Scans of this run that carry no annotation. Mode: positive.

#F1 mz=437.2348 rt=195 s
{"peaks": [[116.0720,13],[128.9882,13],[140.0688,12],[140.9878,12],[143.1558,15],[158.9924,13],[167.9943,14],[205.9607,16],[242.1418,13],[271.9661,12],[332.3807,15],[339.2288,12],[339.9028,15],[437.2361,100]]}

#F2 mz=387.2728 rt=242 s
{"peaks": [[133.0634,7],[151.0047,7],[178.1231,32],[180.9819,7],[186.1202,8],[187.0679,7],[197.9556,9],[205.1312,100],[206.1347,21],[207.1464,7],[241.0947,10],[248.9542,7],[323.2363,7],[361.2608,8]]}

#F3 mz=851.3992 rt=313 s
{"peaks": [[141.0636,12],[207.0323,8],[349.1606,8],[383.0592,8],[437.1923,100],[438.1925,18],[438.2629,9],[592.7751,8],[625.0678,8],[644.9938,9],[682.7834,11],[706.1879,8],[742.9605,8],[816.9005,8]]}

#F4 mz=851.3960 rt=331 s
{"peaks": [[217.1317,3],[234.1121,3],[250.9690,3],[299.0098,3],[310.1978,3],[333.3861,3],[378.7917,4],[415.2326,3],[435.8237,3],[437.1949,100],[437.2581,3],[438.1957,35],[439.2018,14],[575.2040,3]]}

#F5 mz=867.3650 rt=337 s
{"peaks": [[319.2603,11],[319.9781,11],[437.1907,73],[439.1953,15],[440.0914,13],[443.2413,11],[453.1709,100],[454.1663,52],[455.1728,23],[590.1450,13],[605.5270,14],[628.1575,15],[706.9114,11],[776.0740,11]]}

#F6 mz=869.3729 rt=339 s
{"peaks": [[225.1389,11],[271.1246,10],[287.8988,11],[293.1776,10],[296.1497,11],[375.8954,12],[437.1927,100],[438.1998,29],[453.1666,93],[453.2256,11],[454.1732,20],[456.1804,17],[467.4293,13],[579.0572,11]]}

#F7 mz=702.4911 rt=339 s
{"peaks": [[140.1419,10],[213.1285,12],[219.1279,13],[220.9649,10],[288.2883,100],[288.3442,10],[289.2936,22],[325.1798,14],[371.1240,10],[409.1826,10],[437.1936,42],[438.1993,23],[476.8755,10],[547.0756,10]]}

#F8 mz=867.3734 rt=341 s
{"peaks": [[113.0236,16],[141.0424,12],[275.0238,19],[403.1975,13],[437.1942,88],[438.1924,32],[442.2335,12],[451.1842,14],[453.1682,100],[454.1720,27],[455.1663,19],[553.4127,14],[648.2440,14],[751.1209,13]]}

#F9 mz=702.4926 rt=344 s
{"peaks": [[184.0719,13],[197.0394,8],[282.7049,8],[288.2899,100],[289.2920,30],[290.1125,8],[290.2733,13],[300.0555,8],[317.9264,8],[318.8450,8],[320.8999,7],[339.2853,8],[423.2586,7],[438.1984,8]]}

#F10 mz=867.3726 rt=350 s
{"peaks": [[259.1464,11],[381.1823,11],[403.1815,13],[437.1908,40],[437.2356,11],[453.1665,100],[454.1732,36],[455.1682,23],[456.1739,11],[488.7163,11],[510.5445,13],[608.5692,12],[610.2769,13],[681.5944,11]]}

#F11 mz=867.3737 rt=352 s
{"peaks": [[123.1192,7],[162.9726,7],[184.0813,7],[299.2539,9],[420.0708,9],[435.1227,7],[437.1908,30],[453.1673,100],[454.1689,15],[454.2783,8],[599.0302,7],[631.1309,7],[732.8095,8],[795.6727,7]]}

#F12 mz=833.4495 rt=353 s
{"peaks": [[184.0719,10],[191.1027,5],[207.1069,5],[342.8310,5],[418.9800,5],[419.2417,31],[420.2485,8],[437.1945,100],[438.1967,48],[438.2946,6],[453.1778,5],[544.8796,5],[578.5275,5],[579.1348,5]]}

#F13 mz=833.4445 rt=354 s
{"peaks": [[164.9249,4],[184.0713,5],[269.1158,3],[351.0466,3],[353.0158,3],[376.1349,5],[416.2299,4],[419.2405,14],[437.1945,100],[438.1970,24],[439.1984,9],[528.1891,4],[530.8879,4],[647.5969,4]]}

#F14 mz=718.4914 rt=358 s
{"peaks": [[202.0544,5],[256.2627,9],[302.2668,5],[304.2399,5],[304.2855,100],[304.3196,6],[305.2870,28],[416.9111,5],[437.1930,12],[438.1967,9],[439.2059,7],[448.1472,5],[577.5184,10],[578.5103,6]]}

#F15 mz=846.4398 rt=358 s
{"peaks": [[84.0434,11],[119.0841,35],[135.0788,20],[184.0742,18],[281.1380,15],[383.0515,10],[415.2110,60],[416.2105,18],[417.2168,13],[419.0203,12],[437.1947,100],[438.1923,11],[459.9049,12],[661.6127,12]]}

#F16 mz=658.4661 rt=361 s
{"peaks": [[242.9131,9],[244.2616,100],[245.2667,18],[267.1334,8],[271.9503,10],[287.0228,8],[353.2845,10],[357.1959,10],[408.2063,9],[408.8572,9],[409.1708,16],[437.1914,22],[438.1951,13],[529.1348,8]]}

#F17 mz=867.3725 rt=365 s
{"peaks": [[174.8943,4],[386.8698,3],[428.3038,4],[437.1949,10],[438.1949,6],[452.9574,4],[453.1684,100],[453.8060,3],[454.1693,31],[454.2323,5],[455.1696,21],[456.1712,8],[605.5269,4],[607.5675,3]]}

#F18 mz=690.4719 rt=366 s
{"peaks": [[184.0813,10],[261.9862,11],[269.8336,11],[275.1526,12],[276.1823,11],[302.2579,11],[304.2828,27],[310.3098,10],[318.2208,13],[409.1758,11],[437.0820,11],[437.1919,100],[438.1954,34],[648.9429,11]]}

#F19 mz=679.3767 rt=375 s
{"peaks": [[119.0842,7],[136.0795,10],[164.9168,6],[184.0728,8],[207.1378,7],[219.0953,7],[233.8897,8],[263.1205,6],[304.8881,7],[349.9145,8],[400.0419,8],[437.1929,100],[438.1961,37],[439.1924,13]]}

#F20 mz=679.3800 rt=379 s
{"peaks": [[113.0616,9],[138.0928,9],[265.1828,8],[266.2017,11],[267.1560,9],[270.7779,9],[365.1710,8],[391.0880,9],[406.9261,9],[435.7696,12],[437.1945,100],[437.2413,12],[438.1945,18],[453.1941,11]]}

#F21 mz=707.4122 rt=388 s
{"peaks": [[59.0849,11],[133.0658,11],[164.9248,12],[272.2913,11],[289.1450,11],[293.1721,19],[293.2079,19],[293.2342,12],[295.1588,16],[304.7012,12],[338.3148,14],[437.1950,100],[438.1985,17],[618.8119,11]]}

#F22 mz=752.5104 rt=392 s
{"peaks": [[113.1315,18],[223.1691,16],[310.2750,16],[335.2263,30],[337.1968,17],[338.1067,21],[338.2984,49],[366.1402,21],[437.1931,100],[438.1955,69],[499.1649,18],[531.1536,16],[574.9565,20],[735.7401,19]]}

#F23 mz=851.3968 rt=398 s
{"peaks": [[184.0717,3],[204.0971,4],[244.9215,4],[283.0083,3],[298.8823,3],[435.1693,5],[437.1945,100],[438.1967,45],[439.1955,11],[577.4987,4],[636.3243,3],[826.9582,3]]}

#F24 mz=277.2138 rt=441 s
{"peaks": [[93.0327,8],[105.0685,9],[121.0302,11],[122.0364,6],[135.0844,7],[138.0952,8],[149.0231,100],[150.0261,13],[176.1003,7],[201.1005,8],[219.0574,7],[247.0793,7],[247.2168,9],[259.1145,6]]}

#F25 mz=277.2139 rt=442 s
{"peaks": [[81.0670,9],[91.0522,11],[93.0701,9],[111.0480,10],[119.0841,6],[121.0286,39],[144.0756,11],[149.0231,100],[149.0983,7],[150.0240,13],[167.0299,6],[173.0982,8],[252.9442,7],[261.0701,6]]}

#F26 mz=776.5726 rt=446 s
{"peaks": [[121.0985,14],[177.1096,21],[184.0758,100],[185.0854,14],[197.2267,13],[304.2402,13],[335.2655,17],[455.0459,17],[464.1740,14],[519.3321,15],[588.7996,14],[603.5834,14],[633.5781,23],[774.6307,24]]}

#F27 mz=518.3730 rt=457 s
{"peaks": [[91.0539,28],[121.0762,24],[188.0885,19],[237.1138,18],[251.1573,20],[263.1935,20],[308.1732,21],[327.1573,21],[337.2034,23],[434.1270,23],[454.2940,19],[463.1921,22],[479.0769,36],[518.3725,100]]}

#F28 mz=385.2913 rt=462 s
{"peaks": [[91.0521,11],[95.1022,10],[107.0479,11],[109.0988,14],[133.1115,14],[157.1058,11],[181.0567,12],[204.1818,13],[288.1146,11],[293.2490,11],[317.1645,11],[324.3225,11],[325.2299,15],[385.2932,100]]}

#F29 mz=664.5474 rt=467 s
{"peaks": [[251.2679,7],[252.2730,8],[256.8888,6],[264.2673,21],[319.2276,7],[321.1975,9],[321.2398,69],[322.2443,21],[323.2135,10],[349.1975,6],[363.2546,6],[366.2979,100],[367.2995,22],[628.6059,9]]}

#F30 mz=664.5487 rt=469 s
{"peaks": [[128.0756,27],[134.0674,29],[252.2682,38],[264.2691,81],[265.2660,39],[291.1390,27],[311.2977,31],[321.2411,100],[335.2612,28],[366.2960,64],[377.2289,32],[393.2489,27],[630.6180,33],[660.0638,31]]}

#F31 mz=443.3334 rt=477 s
{"peaks": [[86.0930,9],[132.0977,9],[134.1113,8],[135.0775,8],[156.1383,10],[158.9627,8],[162.9752,9],[165.0908,9],[242.1709,14],[243.1674,12],[246.7639,9],[262.1343,8],[271.1675,9],[443.3331,100]]}

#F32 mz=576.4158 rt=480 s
{"peaks": [[64.9506,8],[90.0591,8],[123.1170,10],[189.1345,8],[253.2318,7],[273.7594,8],[275.1425,8],[291.2266,15],[305.2531,8],[307.2206,8],[471.4651,9],[519.2951,10],[535.1417,9],[576.4164,100]]}

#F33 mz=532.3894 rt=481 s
{"peaks": [[107.0851,4],[131.0329,6],[147.1170,4],[182.1124,4],[192.9895,4],[206.0925,5],[249.1333,4],[271.2821,5],[284.6838,4],[329.1424,5],[382.8260,4],[475.3363,6],[530.2788,4],[532.3900,100]]}

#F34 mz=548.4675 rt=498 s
{"peaks": [[63.9961,11],[88.0462,10],[144.0706,10],[184.0810,8],[219.1729,34],[220.1730,10],[269.1642,10],[270.2757,60],[271.2827,19],[296.1324,8],[455.1331,26],[472.2203,9],[545.3991,15],[548.4661,100]]}

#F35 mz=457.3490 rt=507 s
{"peaks": [[98.0965,10],[121.1136,6],[125.1122,6],[156.1456,6],[172.0013,7],[174.1485,8],[191.1436,6],[201.1652,7],[231.1286,7],[254.1594,7],[269.0078,6],[325.3074,11],[422.8372,7],[457.3484,100]]}

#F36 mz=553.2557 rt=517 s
{"peaks": [[77.0411,17],[115.0786,14],[119.0843,13],[120.0920,23],[197.0870,14],[264.2637,14],[270.2779,27],[284.3318,23],[311.2940,32],[461.3173,14],[512.9596,13],[550.6313,22],[551.6400,23],[553.2562,100]]}

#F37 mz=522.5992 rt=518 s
{"peaks": [[101.0790,5],[111.0105,4],[147.0955,4],[155.0154,5],[184.0762,5],[197.0789,4],[256.2686,4],[264.2640,5],[265.1816,4],[270.3147,8],[286.3031,4],[304.2885,5],[520.4112,4],[522.5977,100]]}

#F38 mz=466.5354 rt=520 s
{"peaks": [[101.0690,8],[122.0652,8],[135.0801,10],[146.9461,7],[240.2658,7],[242.3068,7],[269.1422,7],[295.2379,8],[359.2621,7],[389.1611,7],[391.2579,8],[391.3680,10],[464.3329,7],[466.5339,100]]}

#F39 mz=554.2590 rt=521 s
{"peaks": [[123.1187,14],[140.1445,17],[164.1166,16],[214.1457,17],[270.2803,26],[285.1281,15],[291.2413,14],[311.2957,22],[316.2595,14],[361.2689,16],[419.1820,16],[546.3142,15],[551.5106,22],[554.2589,100]]}

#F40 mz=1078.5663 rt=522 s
{"peaks": [[119.0850,25],[253.1496,8],[263.1290,8],[307.1190,10],[397.1999,18],[398.2030,7],[411.1823,15],[531.2734,100],[532.2762,59],[533.2819,12],[548.2994,11],[553.2548,35],[637.3040,7],[660.2895,8]]}

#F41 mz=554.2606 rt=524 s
{"peaks": [[88.0762,6],[95.0888,6],[151.1172,7],[237.0901,6],[264.2717,12],[287.3261,7],[311.2955,11],[386.3931,9],[419.1930,10],[439.2500,7],[483.3484,6],[528.3307,6],[551.6326,13],[554.2609,100]]}

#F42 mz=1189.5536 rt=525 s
{"peaks": [[104.1293,3],[119.0850,6],[397.2054,4],[531.2720,30],[532.2772,23],[533.2820,4],[548.3115,3],[549.3195,3],[549.5666,4],[550.3147,4],[553.2555,100],[554.2585,34],[555.2631,9],[556.2659,3]]}

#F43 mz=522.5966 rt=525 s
{"peaks": [[98.9853,5],[121.0591,4],[165.0883,4],[179.1470,4],[184.0719,4],[193.1304,4],[206.0868,4],[213.0446,4],[270.3179,5],[297.1566,4],[302.2255,4],[341.1949,4],[354.3429,4],[522.5969,100]]}

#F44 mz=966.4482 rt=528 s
{"peaks": [[581.2429,7],[637.3048,100],[638.3075,37],[639.3110,11],[654.3325,9],[655.3381,4],[659.2847,26],[660.2896,9],[661.2945,4]]}

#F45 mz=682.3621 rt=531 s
{"peaks": [[184.0727,30],[227.0462,22],[264.2681,38],[336.2232,21],[337.0212,32],[525.1802,29],[526.1815,28],[581.2395,67],[582.2480,100],[583.2596,43],[583.3963,25],[637.3098,42],[638.3099,61],[639.3077,37]]}

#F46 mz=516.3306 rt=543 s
{"peaks": [[99.0745,11],[132.1042,22],[202.1236,26],[237.1088,11],[248.1274,30],[257.2489,11],[266.1394,18],[344.1831,13],[345.1884,16],[355.1183,13],[404.2073,14],[405.2107,11],[456.3132,14],[516.3315,100]]}

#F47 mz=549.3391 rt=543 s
{"peaks": [[119.0881,24],[146.0751,12],[188.1411,13],[190.0628,16],[225.0758,18],[233.1544,14],[332.2263,13],[377.1980,45],[378.2277,36],[437.2086,25],[489.3174,20],[490.3190,20],[546.3911,17],[549.3389,100]]}

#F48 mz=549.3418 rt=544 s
{"peaks": [[112.0517,17],[119.0889,18],[149.0796,16],[156.9244,17],[161.0610,17],[162.0693,19],[165.1166,19],[226.0800,17],[276.1538,19],[377.1990,21],[437.2150,25],[489.3151,35],[547.3690,28],[549.3430,100]]}

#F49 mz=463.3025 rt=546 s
{"peaks": [[85.1037,45],[110.0709,57],[137.1042,50],[172.0927,47],[189.1099,38],[251.1461,37],[301.2895,34],[332.1785,49],[378.3391,37],[413.3188,44],[417.3455,44],[461.3592,39],[461.3880,35],[463.3040,100]]}

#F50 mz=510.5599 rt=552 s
{"peaks": [[89.0563,14],[95.0829,16],[97.1055,16],[142.0948,14],[149.0277,13],[163.1425,13],[209.1944,14],[254.2847,14],[255.2435,17],[258.2830,14],[282.3140,14],[492.5421,14],[508.5781,23],[510.5603,100]]}

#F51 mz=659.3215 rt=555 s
{"peaks": [[133.0847,11],[139.0711,10],[213.1113,10],[219.1664,11],[283.2902,12],[289.2498,10],[312.0876,11],[315.1361,10],[361.2739,13],[389.3251,11],[394.7526,10],[417.3294,13],[640.7453,10],[659.3223,100]]}

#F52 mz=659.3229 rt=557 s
{"peaks": [[133.0878,7],[152.1184,8],[172.1137,8],[175.1258,7],[204.0828,8],[272.2948,8],[291.2311,7],[347.2965,14],[349.2650,13],[385.2101,7],[417.6952,8],[639.3579,8],[657.6873,8],[659.3221,100]]}

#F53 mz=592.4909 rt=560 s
{"peaks": [[109.0857,14],[118.0835,12],[140.0482,13],[219.1738,100],[219.2285,16],[220.1761,21],[221.1812,19],[249.1901,14],[286.3064,14],[298.3095,21],[305.2122,17],[313.2516,13],[545.2884,16],[592.4965,21]]}

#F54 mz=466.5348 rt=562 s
{"peaks": [[79.8847,3],[101.0329,3],[147.1242,3],[163.1427,3],[184.0705,4],[189.0554,3],[191.0998,3],[214.2497,3],[226.2651,3],[242.2883,5],[243.2938,4],[258.0725,3],[463.8568,4],[466.5349,100]]}

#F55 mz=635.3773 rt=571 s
{"peaks": [[191.1605,15],[211.1001,20],[223.1024,15],[233.0846,19],[251.0917,15],[252.2673,36],[264.2694,100],[265.2685,14],[271.1122,14],[282.2768,15],[361.3297,14],[368.3958,16],[575.3565,16],[635.3770,60]]}

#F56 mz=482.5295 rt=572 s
{"peaks": [[83.0822,16],[101.0688,15],[107.0543,14],[135.0729,15],[179.0698,15],[179.1382,14],[184.0759,23],[228.2669,14],[230.1297,15],[254.2834,22],[263.1942,14],[286.3094,19],[480.5494,49],[482.5309,100]]}

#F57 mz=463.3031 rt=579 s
{"peaks": [[85.8794,18],[99.1139,18],[125.0924,15],[127.0699,15],[136.0682,16],[145.1059,15],[179.1097,16],[242.2816,23],[249.1490,15],[320.1634,15],[415.3596,17],[418.9838,21],[461.3612,23],[463.3024,100]]}

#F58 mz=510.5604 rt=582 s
{"peaks": [[101.0737,11],[184.0734,10],[199.1462,8],[254.2806,12],[255.2882,11],[258.2798,8],[271.2264,8],[282.3170,10],[283.2580,8],[341.3821,8],[492.5526,13],[493.5475,11],[508.5805,20],[510.5583,100]]}

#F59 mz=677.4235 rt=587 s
{"peaks": [[173.1268,12],[184.0758,14],[213.1112,12],[264.2689,14],[279.0878,21],[298.0960,16],[503.3478,11],[505.2780,30],[538.5199,13],[617.4044,22],[659.4822,11],[674.4565,19],[675.4716,12],[677.4234,100]]}

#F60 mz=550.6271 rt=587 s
{"peaks": [[82.0634,16],[165.0549,15],[173.0954,14],[179.1256,17],[202.1307,14],[204.1422,19],[210.9866,17],[270.2726,25],[270.3137,17],[276.1158,23],[311.2933,44],[446.4445,14],[519.5555,14],[550.6274,100]]}

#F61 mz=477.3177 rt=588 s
{"peaks": [[95.0878,17],[101.0702,29],[125.0598,16],[153.0558,36],[163.1170,15],[169.0886,17],[177.1144,16],[253.0639,25],[365.1949,30],[416.2695,18],[432.3690,15],[475.3283,17],[475.3655,29],[477.3167,100]]}

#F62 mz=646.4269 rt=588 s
{"peaks": [[205.0871,14],[262.1443,18],[264.2693,51],[269.1022,18],[281.1519,18],[441.2916,14],[474.2774,23],[534.2977,17],[584.3916,29],[585.3881,14],[586.4133,32],[587.4057,18],[644.4129,100],[646.4293,85]]}

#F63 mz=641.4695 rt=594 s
{"peaks": [[223.0524,50],[244.1374,39],[262.1504,29],[280.1531,100],[298.1634,35],[335.1797,43],[424.2829,26],[453.1204,26],[477.3181,42],[509.1848,75],[510.1862,40],[565.2468,46],[566.2432,35],[621.3113,51]]}

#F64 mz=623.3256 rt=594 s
{"peaks": [[117.0094,16],[215.1420,23],[223.0540,47],[271.2032,32],[279.1147,51],[335.1798,22],[397.0605,16],[417.1580,24],[453.1214,41],[509.1853,100],[510.1909,25],[565.2464,18],[566.2458,13],[621.3094,13]]}

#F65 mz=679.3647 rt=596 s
{"peaks": [[223.0516,24],[271.2064,29],[279.1150,34],[280.1199,13],[335.1777,42],[336.1792,11],[453.1217,28],[509.1864,100],[510.1908,33],[565.2480,73],[566.2511,18],[621.3119,70],[622.3160,24],[643.2947,39]]}

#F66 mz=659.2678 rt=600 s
{"peaks": [[177.0919,67],[223.0541,46],[246.1716,41],[279.1137,68],[292.1547,79],[294.1667,39],[310.1700,48],[353.2164,43],[509.1852,100],[565.2489,51],[599.4343,41],[600.4294,41],[643.2939,39],[659.2614,46]]}

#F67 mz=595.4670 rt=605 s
{"peaks": [[132.0984,9],[236.2458,5],[252.2668,5],[253.2684,7],[258.2761,10],[264.2676,100],[265.2706,27],[282.2763,16],[292.3036,6],[311.2963,5],[551.4491,6],[576.5652,6],[593.4258,7],[593.5932,6]]}

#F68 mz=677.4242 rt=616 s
{"peaks": [[124.0846,14],[158.0720,12],[159.0833,12],[233.0801,20],[237.0790,15],[239.0932,33],[252.2685,19],[253.1121,13],[264.2690,31],[280.0934,12],[292.3006,18],[310.3103,14],[674.6606,15],[677.4240,100]]}

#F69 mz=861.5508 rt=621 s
{"peaks": [[184.0732,21],[415.1751,95],[416.1764,19],[471.2373,100],[472.2369,38],[527.2980,96],[528.2997,50],[563.2289,25],[581.2350,70],[619.2950,28],[637.3026,32],[675.3552,57],[859.5322,23],[861.5504,18]]}

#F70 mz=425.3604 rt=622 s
{"peaks": [[77.0342,9],[151.1100,9],[160.0901,9],[186.0527,8],[235.1353,9],[242.2663,9],[263.1427,10],[274.1710,9],[324.3231,21],[335.2254,10],[353.2400,9],[363.3424,9],[411.3615,9],[425.3601,100]]}

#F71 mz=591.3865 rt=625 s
{"peaks": [[177.0590,6],[195.0666,6],[213.0743,18],[252.2684,12],[264.2680,100],[264.3131,7],[265.2706,11],[282.2778,11],[313.2700,6],[421.2574,10],[479.2596,8],[481.2757,6],[533.3768,7],[591.3881,26]]}

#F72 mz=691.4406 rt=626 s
{"peaks": [[205.0858,11],[251.0928,49],[252.0958,14],[269.1030,9],[325.1694,14],[515.3714,7],[579.3210,10],[631.4113,26],[632.4222,10],[688.4702,13],[688.6533,8],[689.4804,10],[689.6720,10],[691.4401,100]]}

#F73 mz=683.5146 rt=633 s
{"peaks": [[161.0622,19],[233.0784,23],[234.1512,22],[251.0917,73],[252.0910,22],[262.1427,40],[269.1001,38],[282.2803,43],[290.1402,35],[306.1353,19],[307.1364,25],[308.1464,100],[381.2483,22],[382.2201,19]]}

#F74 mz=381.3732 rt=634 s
{"peaks": [[95.0849,80],[105.0542,71],[121.1049,91],[129.0472,76],[184.0678,73],[195.0939,77],[237.1175,82],[246.0773,73],[253.1528,74],[264.1916,87],[290.2988,74],[293.2392,76],[335.2688,78],[381.3735,100]]}

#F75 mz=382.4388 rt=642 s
{"peaks": [[81.0722,13],[85.0632,12],[85.1017,13],[86.0930,11],[98.0972,13],[109.1040,14],[149.9779,14],[184.2050,12],[240.1017,13],[284.2930,15],[321.2556,12],[323.1288,13],[324.3316,14],[382.4417,100]]}

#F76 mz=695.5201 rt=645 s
{"peaks": [[148.0853,7],[246.1457,9],[256.1292,8],[274.1425,6],[275.1495,10],[292.1566,16],[302.1377,17],[320.1497,100],[321.1541,18],[323.1828,7],[338.1561,8],[376.2134,7],[394.2215,7],[506.3381,8]]}

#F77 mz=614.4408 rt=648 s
{"peaks": [[101.0683,10],[115.0784,9],[199.0668,9],[265.2719,23],[354.3984,9],[390.1863,12],[450.3123,10],[482.5307,9],[502.3101,21],[503.3170,12],[503.4811,9],[611.6317,12],[612.6351,19],[614.4372,100]]}

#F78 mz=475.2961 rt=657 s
{"peaks": [[123.1301,14],[124.0851,24],[137.1087,14],[141.0540,13],[175.0130,13],[219.1777,18],[239.2492,13],[251.0431,71],[252.0486,22],[307.1087,100],[307.1540,15],[308.1105,18],[363.1691,83],[364.1841,20]]}

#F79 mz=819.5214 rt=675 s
{"peaks": [[124.9988,8],[184.0728,100],[185.0745,9],[283.1176,8],[293.1690,8],[323.1135,9],[429.3282,6],[619.6223,7],[633.5777,7],[760.4998,6],[816.5591,13],[817.5634,12],[817.6880,8],[819.5217,41]]}

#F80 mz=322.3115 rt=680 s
{"peaks": [[97.0512,15],[109.1003,11],[110.0618,11],[135.0594,11],[167.1228,9],[184.0952,13],[224.1255,10],[243.2082,9],[252.2339,9],[279.0976,9],[279.2637,11],[281.2904,9],[286.1486,11],[322.3107,100]]}

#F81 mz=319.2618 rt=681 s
{"peaks": [[97.0522,88],[100.0743,65],[100.9352,67],[119.0859,81],[128.0626,69],[135.0805,81],[184.9809,65],[203.1103,65],[213.0828,73],[213.1187,68],[227.0886,70],[238.1324,70],[238.1600,73],[239.1150,100]]}

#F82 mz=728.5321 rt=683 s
{"peaks": [[184.0723,45],[207.1007,23],[217.0806,21],[235.0977,38],[279.0859,92],[297.0999,100],[298.1027,22],[337.2772,27],[339.2909,27],[353.1599,49],[512.3481,19],[589.5518,27],[666.5209,19],[686.4385,44]]}

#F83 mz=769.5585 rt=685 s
{"peaks": [[120.9671,17],[164.0088,27],[183.0605,17],[184.0716,100],[323.2973,17],[418.1581,18],[603.5240,22],[605.5422,24],[627.5342,27],[630.5452,16],[711.5403,24],[766.5236,16],[767.5820,16],[769.5562,37]]}

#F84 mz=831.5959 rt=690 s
{"peaks": [[184.0736,58],[267.0851,15],[281.0435,15],[298.1138,15],[353.1605,16],[355.0734,19],[358.3245,17],[361.2779,24],[689.6423,26],[690.6529,17],[827.9098,16],[828.5640,31],[829.5692,29],[831.5944,100]]}

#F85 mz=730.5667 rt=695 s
{"peaks": [[184.0721,100],[261.0706,9],[279.0844,23],[289.1345,9],[294.1302,9],[297.0974,10],[337.2682,11],[339.2854,18],[353.1573,10],[354.1638,8],[391.2764,21],[589.5538,8],[591.5344,16],[686.4404,9]]}

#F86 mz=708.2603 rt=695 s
{"peaks": [[173.0895,7],[496.5427,7],[551.6347,8],[663.4466,17],[667.2374,100],[668.2418,35],[669.2301,60],[670.2412,16],[687.2433,7],[705.5664,8],[706.4616,18],[706.5082,13],[706.5614,8],[708.2573,53]]}

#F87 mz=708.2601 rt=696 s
{"peaks": [[184.0703,6],[433.1267,4],[607.4021,4],[651.2126,8],[652.2146,6],[653.2094,5],[667.2331,100],[668.2371,38],[669.2351,48],[670.2299,23],[671.2209,5],[671.2294,7],[685.2375,7],[708.2571,10]]}

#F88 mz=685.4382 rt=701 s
{"peaks": [[126.1376,9],[189.0942,6],[281.1373,6],[282.3017,6],[297.2912,7],[335.1680,7],[576.6657,6],[617.5074,9],[617.5734,8],[637.5914,7],[682.6124,7],[683.5611,6],[683.6484,9],[685.4368,100]]}

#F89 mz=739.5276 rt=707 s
{"peaks": [[130.0722,11],[173.0799,11],[184.0719,54],[233.0794,18],[251.0926,100],[265.2655,11],[269.1011,96],[290.1380,16],[306.1283,14],[306.1382,10],[308.1477,50],[326.1554,12],[348.1446,11],[736.6871,10]]}

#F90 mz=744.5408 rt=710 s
{"peaks": [[184.0723,42],[187.0732,12],[205.0839,11],[223.0957,15],[233.0799,15],[251.0921,46],[252.0962,10],[269.1015,100],[270.1063,17],[605.5486,59],[606.5553,34],[687.4835,13],[742.5239,9],[744.5396,35]]}

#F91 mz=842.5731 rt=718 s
{"peaks": [[146.9768,9],[184.0747,11],[224.0186,9],[310.1761,9],[346.1654,14],[364.1743,12],[369.1464,9],[389.2732,12],[488.2103,9],[727.5601,9],[746.6209,9],[782.5370,11],[839.6591,9],[842.5724,100]]}

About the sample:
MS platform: maXis
Run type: blank
Dataset: CF Sputum vs. Food
Repository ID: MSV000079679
